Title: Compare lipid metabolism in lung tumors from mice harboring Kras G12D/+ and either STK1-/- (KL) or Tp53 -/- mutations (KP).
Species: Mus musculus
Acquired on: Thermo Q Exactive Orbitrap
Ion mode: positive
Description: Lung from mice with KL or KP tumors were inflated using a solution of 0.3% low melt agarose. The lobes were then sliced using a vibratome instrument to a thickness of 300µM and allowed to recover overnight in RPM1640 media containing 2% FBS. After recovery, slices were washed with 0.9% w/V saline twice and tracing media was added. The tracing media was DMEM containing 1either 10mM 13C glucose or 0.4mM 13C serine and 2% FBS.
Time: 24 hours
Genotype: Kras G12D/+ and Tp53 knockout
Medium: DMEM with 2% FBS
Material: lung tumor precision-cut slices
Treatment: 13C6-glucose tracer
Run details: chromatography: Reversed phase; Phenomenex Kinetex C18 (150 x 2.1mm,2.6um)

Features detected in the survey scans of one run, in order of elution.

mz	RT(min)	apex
1335.850	12.06	1.5e6
1515.184	12.06	1.1e6
1448.106	12.06	1.0e6
815.561	12.06	8.0e5
820.584	12.07	7.9e6
797.628	12.07	4.6e6
823.594	12.07	3.3e6
794.619	12.07	3.2e6
801.642	12.07	2.5e6
1483.139	12.07	1.3e6
828.999	12.07	1.3e6
828.783	12.07	7.9e5
1492.131	12.08	6.8e6
1476.098	12.08	5.1e6
1504.112	12.08	2.5e6
752.558	12.08	1.2e6
1532.102	12.08	1.1e6
818.605	12.08	8.8e5
1466.113	12.09	3.1e6
1408.074	12.09	2.7e6
502.497	12.09	1.5e6
807.638	12.09	1.2e6
816.553	12.09	1.1e6
1336.856	12.09	9.7e5
1465.170	12.10	5.6e6
1531.192	12.10	1.4e6
1536.207	12.10	1.3e6
1527.151	12.11	5.7e6
1503.247	12.11	2.5e6
1499.235	12.12	8.2e6
767.679	12.12	6.6e6
1508.264	12.12	1.5e6
607.508	12.12	1.1e6
778.536	12.13	2.0e6
610.183	12.14	1.1e6
797.588	12.15	5.1e6
1496.049	12.15	2.2e6
1439.124	12.15	2.1e6
1505.255	12.15	1.6e6
799.594	12.16	5.2e6
